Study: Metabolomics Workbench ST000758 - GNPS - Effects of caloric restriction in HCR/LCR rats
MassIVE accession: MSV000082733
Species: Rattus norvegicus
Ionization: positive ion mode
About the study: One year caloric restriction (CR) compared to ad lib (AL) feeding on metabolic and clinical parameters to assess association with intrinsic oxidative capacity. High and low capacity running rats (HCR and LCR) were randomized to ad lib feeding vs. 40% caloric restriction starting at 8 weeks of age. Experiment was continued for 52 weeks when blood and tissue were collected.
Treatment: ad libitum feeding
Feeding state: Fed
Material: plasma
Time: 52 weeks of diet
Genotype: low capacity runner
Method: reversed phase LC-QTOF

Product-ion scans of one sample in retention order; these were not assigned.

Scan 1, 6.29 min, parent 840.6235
184.0735 : 1093 | 782.5671 : 10000 | 840.6168 : 2460

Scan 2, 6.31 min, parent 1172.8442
184.0739 : 732 | 758.5640 : 2334 | 759.5703 : 1476 | 780.5505 : 3362 | 781.5526 : 1074 | 782.5648 : 10000 | 783.5715 : 1322 | 804.5522 : 3884 | 805.5425 : 1309 | 805.5719 : 692 | 806.5615 : 533 | 1172.8348 : 7480

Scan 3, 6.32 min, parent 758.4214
86.0984 : 402 | 125.0008 : 872 | 184.0742 : 10000 | 184.8511 : 410 | 184.9632 : 822 | 496.3409 : 792 | 756.1354 : 2405

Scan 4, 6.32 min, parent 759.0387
125.0003 : 693 | 184.0737 : 10000 | 185.0761 : 427 | 756.1329 : 569

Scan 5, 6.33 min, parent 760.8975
184.0736 : 10000 | 185.0766 : 4079 | 186.0776 : 1737 | 758.1308 : 771

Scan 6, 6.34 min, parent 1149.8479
184.0729 : 1009 | 758.5663 : 10000 | 759.5700 : 7437 | 760.5732 : 581 | 780.5520 : 506 | 781.5515 : 689 | 782.5641 : 3696 | 783.5708 : 2054 | 784.5803 : 435 | 1149.8406 : 2269

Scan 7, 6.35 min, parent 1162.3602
184.0727 : 948 | 758.5651 : 10000 | 759.5704 : 1848 | 760.5828 : 467 | 780.5520 : 772 | 781.5462 : 468 | 782.5679 : 2637 | 783.5709 : 1354 | 784.5832 : 1919 | 785.5881 : 444 | 806.5654 : 539 | 807.5638 : 428 | 808.5829 : 3464 | 809.5887 : 533

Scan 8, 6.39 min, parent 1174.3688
184.0734 : 1306 | 758.5685 : 3918 | 759.5539 : 465 | 759.5782 : 1030 | 780.5546 : 3458 | 781.5501 : 2035 | 782.5649 : 4348 | 783.5695 : 1723 | 784.5806 : 10000 | 785.5847 : 955 | 806.5686 : 4209 | 807.5607 : 1119 | 808.5847 : 3688 | 809.5887 : 1045 | 810.6021 : 546 | 830.5641 : 782 | 832.5775 : 620 | 1165.8557 : 508

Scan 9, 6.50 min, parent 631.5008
59.0628 : 560 | 135.1188 : 120 | 263.0897 : 742 | 353.2304 : 107 | 369.3539 : 947 | 370.3592 : 1038 | 413.2662 : 87 | 514.3477 : 130 | 527.4575 : 230 | 563.4110 : 102 | 563.4236 : 170 | 571.4368 : 102 | 571.4621 : 137 | 589.4355 : 173 | 613.4938 : 71 | 614.5377 : 213 | 629.4795 : 287 | 631.4978 : 10000

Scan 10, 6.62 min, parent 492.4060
102.1288 : 10000 | 251.0464 : 2620 | 307.1104 : 3154 | 325.2185 : 482 | 363.1713 : 5601 | 419.2349 : 4597 | 475.2958 : 7959 | 492.4115 : 3640

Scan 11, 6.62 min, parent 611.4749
59.0644 : 1223 | 135.1190 : 108 | 221.0884 : 484 | 368.3371 : 268 | 369.3442 : 581 | 369.3617 : 268 | 370.3506 : 1190 | 431.3503 : 483 | 611.4728 : 10000

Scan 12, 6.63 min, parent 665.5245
59.0618 : 1373 | 297.1338 : 406 | 353.2265 : 111 | 369.3386 : 226 | 630.5388 : 148 | 648.5107 : 1349 | 665.5184 : 10000

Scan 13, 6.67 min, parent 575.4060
207.0626 : 840 | 369.3518 : 1581 | 370.3543 : 4016 | 386.3463 : 172 | 558.4551 : 460 | 575.4068 : 10000

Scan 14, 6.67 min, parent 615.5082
59.0637 : 3733 | 202.1421 : 742 | 252.9832 : 748 | 281.0123 : 525 | 282.0140 : 526 | 310.0867 : 828 | 369.3381 : 2008 | 369.3624 : 3011 | 370.3524 : 10000 | 580.3698 : 2643 | 598.3643 : 1915

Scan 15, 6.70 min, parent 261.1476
91.0555 : 405 | 98.9769 : 8315 | 99.9782 : 4998 | 140.0070 : 5020 | 141.0055 : 5537 | 141.0403 : 504 | 158.9949 : 1337 | 159.0301 : 1604 | 159.9987 : 10000 | 160.0346 : 2683 | 178.0035 : 566 | 178.0477 : 1132 | 201.0412 : 1202 | 201.1193 : 1203 | 220.0546 : 2830 | 244.1926 : 1326

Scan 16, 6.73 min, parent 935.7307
184.0741 : 1010 | 528.3741 : 496 | 550.3289 : 633 | 605.4817 : 1593 | 606.4802 : 744 | 640.4195 : 491 | 643.4573 : 1587 | 644.4546 : 2150 | 761.5893 : 417 | 776.5699 : 2180 | 834.6037 : 9897 | 836.6393 : 562 | 875.5211 : 766 | 875.5552 : 670 | 882.6944 : 2019 | 891.5779 : 1708 | 900.7003 : 2915 | 935.7383 : 10000

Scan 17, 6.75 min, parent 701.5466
369.3558 : 2019 | 383.3314 : 10000 | 701.5486 : 8203

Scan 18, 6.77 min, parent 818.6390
184.0733 : 1328 | 760.5839 : 10000

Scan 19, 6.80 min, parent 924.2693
223.0644 : 163 | 266.9986 : 172 | 281.0516 : 413 | 297.0830 : 144 | 299.0602 : 91 | 341.0179 : 556 | 355.0698 : 2063 | 359.0295 : 117 | 371.1022 : 2031 | 429.0886 : 1754 | 445.1205 : 1307 | 503.1074 : 245 | 519.1390 : 256 | 651.1431 : 105 | 889.2330 : 1071 | 924.2692 : 10000

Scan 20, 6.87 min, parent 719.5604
161.1320 : 211 | 184.0737 : 909 | 235.1696 : 289 | 315.1932 : 232 | 333.2066 : 513 | 351.2187 : 502 | 369.3514 : 5068 | 383.3302 : 1237 | 683.5369 : 906 | 701.5504 : 679 | 719.5676 : 10000

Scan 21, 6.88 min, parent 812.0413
125.0003 : 653 | 184.0736 : 10000 | 185.0766 : 3065 | 808.9908 : 848

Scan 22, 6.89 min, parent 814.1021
184.0736 : 10000 | 185.0765 : 3295 | 186.0780 : 2029 | 187.0820 : 410 | 810.6042 : 772 | 811.6025 : 1576 | 814.1033 : 589

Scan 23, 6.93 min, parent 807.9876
184.0737 : 3906 | 786.6011 : 9209 | 787.6041 : 10000 | 788.6050 : 2693

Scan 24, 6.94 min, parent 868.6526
184.0735 : 1002 | 810.6009 : 10000 | 868.6507 : 2098

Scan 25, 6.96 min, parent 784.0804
184.0735 : 10000 | 185.0756 : 755 | 369.3533 : 6009 | 381.1927 : 911 | 749.5372 : 1000 | 758.5789 : 570 | 760.5994 : 546

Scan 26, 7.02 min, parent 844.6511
184.0733 : 1057 | 786.5988 : 10000 | 844.6497 : 2365

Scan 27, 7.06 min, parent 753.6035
243.2120 : 413 | 331.1926 : 510 | 332.1933 : 406 | 349.1976 : 1081 | 350.2033 : 656 | 367.2074 : 885 | 368.2152 : 517 | 369.3519 : 7672 | 370.3542 : 10000 | 385.2055 : 481 | 700.5366 : 759 | 718.5503 : 1451 | 735.5647 : 432 | 736.5575 : 1424

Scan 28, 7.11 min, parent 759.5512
184.0732 : 1094 | 391.2093 : 445 | 757.1468 : 55 | 759.5551 : 10000

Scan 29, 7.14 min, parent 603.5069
59.0623 : 3192 | 88.1131 : 274 | 175.1502 : 581 | 189.1609 : 201 | 235.0937 : 672 | 282.2845 : 860 | 369.3474 : 2505 | 370.3428 : 281 | 370.3719 : 563 | 397.3854 : 437 | 398.3892 : 1021 | 586.4088 : 531 | 586.4352 : 2302 | 586.5301 : 708 | 603.5065 : 10000

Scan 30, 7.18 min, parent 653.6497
102.1283 : 4490 | 264.2685 : 476 | 265.2711 : 650 | 266.2679 : 434 | 334.2349 : 292 | 352.2531 : 225 | 369.3498 : 409 | 397.3899 : 318 | 534.5087 : 600 | 534.5401 : 184 | 535.5309 : 2186 | 536.5278 : 3174 | 536.5692 : 277 | 552.5198 : 751 | 554.5536 : 188 | 636.3793 : 403 | 653.6591 : 10000

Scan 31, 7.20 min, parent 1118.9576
534.5239 : 3887 | 552.5356 : 2260 | 567.4364 : 919 | 574.5153 : 10000 | 785.5925 : 415 | 1118.9608 : 8677

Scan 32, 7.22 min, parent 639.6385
88.1136 : 3831 | 264.2674 : 1187 | 369.3466 : 906 | 370.3536 : 629 | 510.2662 : 201 | 516.5078 : 811 | 534.5283 : 2252 | 552.5001 : 210 | 552.5303 : 1013 | 622.3993 : 778 | 622.4205 : 222 | 639.6401 : 10000

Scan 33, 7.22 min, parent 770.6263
335.2219 : 565 | 369.3514 : 10000 | 385.2196 : 548 | 685.5527 : 523 | 703.5665 : 855 | 753.5649 : 1349

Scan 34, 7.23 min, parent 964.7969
413.2662 : 1909 | 574.5159 : 10000 | 929.6877 : 494 | 964.7914 : 5278

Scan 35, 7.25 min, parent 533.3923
143.0159 : 2313 | 144.0205 : 670 | 165.0544 : 723 | 329.2191 : 1316 | 330.2161 : 2515 | 369.3555 : 541 | 370.3521 : 1279 | 516.4168 : 10000 | 533.3966 : 8511

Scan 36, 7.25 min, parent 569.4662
59.0632 : 4067 | 357.0457 : 189 | 369.3493 : 1539 | 509.3893 : 678 | 569.4615 : 10000

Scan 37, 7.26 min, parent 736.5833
333.2031 : 804 | 351.2165 : 804 | 367.3360 : 2030 | 369.3524 : 10000 | 370.3528 : 471 | 535.4143 : 614 | 683.5304 : 431 | 701.5511 : 1366 | 719.5511 : 1460 | 736.5822 : 8745

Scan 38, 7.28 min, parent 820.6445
184.0737 : 1327 | 762.5979 : 10000

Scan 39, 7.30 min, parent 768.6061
329.1770 : 570 | 347.1867 : 1575 | 365.1959 : 704 | 369.3527 : 10000 | 383.3645 : 578 | 579.5333 : 446 | 715.5234 : 1458 | 733.5396 : 5045

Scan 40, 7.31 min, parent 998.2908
223.0644 : 226 | 266.9997 : 226 | 281.0500 : 413 | 297.0855 : 262 | 341.0183 : 374 | 355.0715 : 1552 | 371.1000 : 1727 | 415.0396 : 187 | 429.0910 : 1426 | 445.1163 : 1311 | 503.1018 : 690 | 519.1467 : 245 | 606.5703 : 198 | 810.5848 : 87 | 947.2253 : 165 | 947.2731 : 94 | 963.2556 : 903 | 998.2900 : 10000

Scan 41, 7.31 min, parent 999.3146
281.0522 : 2826 | 341.0116 : 2904 | 342.0287 : 1212 | 355.0688 : 10000 | 356.0697 : 7328 | 371.0994 : 9620 | 372.1045 : 7085 | 429.0875 : 4207 | 430.0895 : 5601 | 445.1215 : 4669 | 446.1217 : 4559 | 503.1031 : 2994 | 504.1019 : 2247 | 519.1562 : 1572 | 520.1310 : 1214 | 652.1516 : 1322 | 725.1495 : 1486 | 964.2587 : 7085

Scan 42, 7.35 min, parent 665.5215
159.0808 : 837 | 215.1415 : 1359 | 241.0647 : 414 | 271.2038 : 712 | 279.1136 : 903 | 297.1218 : 559 | 305.0334 : 944 | 315.1423 : 1008 | 361.0954 : 462 | 417.1552 : 1862 | 503.2936 : 1091 | 511.1989 : 1466 | 549.2386 : 507 | 567.2641 : 9810 | 623.3279 : 4666 | 630.5411 : 814 | 648.5457 : 934 | 665.5262 : 10000

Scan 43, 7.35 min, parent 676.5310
59.0634 : 2603 | 151.0747 : 694 | 286.2400 : 2867 | 369.3530 : 10000 | 369.3690 : 2093 | 370.3568 : 1629 | 383.3365 : 2210 | 598.4548 : 1381 | 616.3924 : 4205 | 659.5233 : 1450

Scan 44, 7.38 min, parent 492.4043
102.1290 : 10000 | 251.0517 : 1039 | 307.1022 : 1412 | 363.1726 : 4519 | 419.2311 : 2734 | 475.2770 : 643 | 475.3032 : 3770 | 475.3345 : 572 | 490.8319 : 436

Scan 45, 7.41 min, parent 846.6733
184.0723 : 1450 | 788.6100 : 10000

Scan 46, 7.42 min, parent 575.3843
59.0643 : 906 | 161.1274 : 312 | 185.1606 : 335 | 369.3533 : 769 | 370.3577 : 356 | 459.1969 : 396 | 573.6061 : 295 | 575.3841 : 10000

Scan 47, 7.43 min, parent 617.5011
88.1095 : 292 | 103.0880 : 355 | 135.1134 : 271 | 137.1355 : 91 | 248.1317 : 612 | 249.1153 : 368 | 261.2199 : 126 | 369.3344 : 448 | 369.3459 : 149 | 370.3618 : 299 | 552.3112 : 548 | 559.4032 : 551 | 559.4204 : 368 | 599.5175 : 381 | 617.5043 : 10000

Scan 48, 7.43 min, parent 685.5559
123.1154 : 282 | 135.1175 : 266 | 147.1183 : 370 | 161.1333 : 306 | 243.2038 : 317 | 299.2054 : 1245 | 317.2120 : 452 | 367.3336 : 292 | 369.3502 : 5103 | 383.3300 : 6582 | 650.5244 : 648 | 667.5378 : 688 | 668.5422 : 427 | 683.3461 : 266 | 685.5504 : 10000

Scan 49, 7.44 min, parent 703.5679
184.0759 : 356 | 215.1757 : 249 | 317.2134 : 753 | 335.2206 : 638 | 355.0790 : 187 | 369.3506 : 4023 | 370.3600 : 218 | 384.3320 : 457 | 685.5244 : 167 | 685.5566 : 977 | 703.5612 : 10000

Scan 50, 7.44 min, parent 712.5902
161.1336 : 404 | 243.2074 : 509 | 273.2662 : 470 | 291.1971 : 446 | 309.2054 : 1082 | 367.3399 : 734 | 369.3513 : 10000 | 370.3611 : 547 | 659.5255 : 517 | 677.5538 : 1940 | 695.5569 : 1212 | 712.5804 : 5664

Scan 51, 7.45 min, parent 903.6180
219.1756 : 4792 | 346.1765 : 676 | 363.1776 : 1065 | 564.3319 : 930 | 632.3456 : 984 | 688.3740 : 733 | 743.4468 : 1110 | 782.5073 : 1094 | 799.5120 : 10000 | 816.6377 : 776 | 830.5375 : 1288 | 841.5074 : 1459 | 843.5569 : 812 | 850.6923 : 2096 | 873.5456 : 660 | 885.6844 : 1248 | 886.6927 : 666 | 903.6204 : 2028

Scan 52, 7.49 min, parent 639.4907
88.1131 : 10000 | 89.1167 : 1445 | 369.3524 : 1358 | 370.3571 : 1293 | 579.4551 : 800 | 610.5244 : 548 | 622.2908 : 899 | 622.3197 : 1123 | 622.5056 : 881 | 637.5233 : 490

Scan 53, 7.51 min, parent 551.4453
165.0913 : 688 | 175.1477 : 411 | 183.1007 : 1103 | 369.3506 : 10000 | 551.4515 : 2712

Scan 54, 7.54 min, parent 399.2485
83.0851 : 328 | 88.1144 : 676 | 199.0715 : 2795 | 234.8988 : 276 | 241.1479 : 280 | 296.3017 : 1240 | 299.1464 : 779 | 299.1621 : 5986 | 338.9702 : 3647 | 338.9852 : 663 | 353.3186 : 1016 | 399.2543 : 10000

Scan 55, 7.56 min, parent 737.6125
315.1956 : 466 | 333.2086 : 872 | 334.2096 : 480 | 351.2141 : 1346 | 352.2228 : 642 | 367.3367 : 428 | 369.3507 : 7786 | 370.3553 : 10000 | 684.5458 : 556 | 702.5476 : 2336 | 720.5620 : 4120

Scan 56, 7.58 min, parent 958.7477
165.0894 : 472 | 183.1016 : 2020 | 369.3512 : 10000 | 551.4421 : 3030 | 568.4695 : 4051 | 575.5060 : 592 | 923.6968 : 682

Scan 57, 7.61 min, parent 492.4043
60.0823 : 405 | 102.1282 : 10000 | 251.0484 : 1192 | 307.1086 : 1232 | 363.1661 : 2441 | 419.2433 : 1891 | 475.2965 : 4033 | 492.4032 : 4172

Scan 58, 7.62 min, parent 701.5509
369.3514 : 1901 | 383.3324 : 6509 | 701.5458 : 10000

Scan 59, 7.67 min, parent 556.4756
133.0989 : 481 | 161.1288 : 647 | 369.3492 : 10000 | 381.3551 : 724 | 397.3854 : 4612 | 539.4376 : 2368 | 556.4730 : 1476

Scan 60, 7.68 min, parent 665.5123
370.3526 : 95 | 384.1453 : 253 | 385.1480 : 96 | 440.2088 : 206 | 441.2154 : 363 | 495.2469 : 109 | 495.2654 : 175 | 496.2686 : 864 | 497.2643 : 617 | 497.2817 : 299 | 552.3304 : 734 | 553.3316 : 1250 | 608.4008 : 419 | 609.3994 : 1724 | 648.5369 : 113 | 665.5042 : 10000
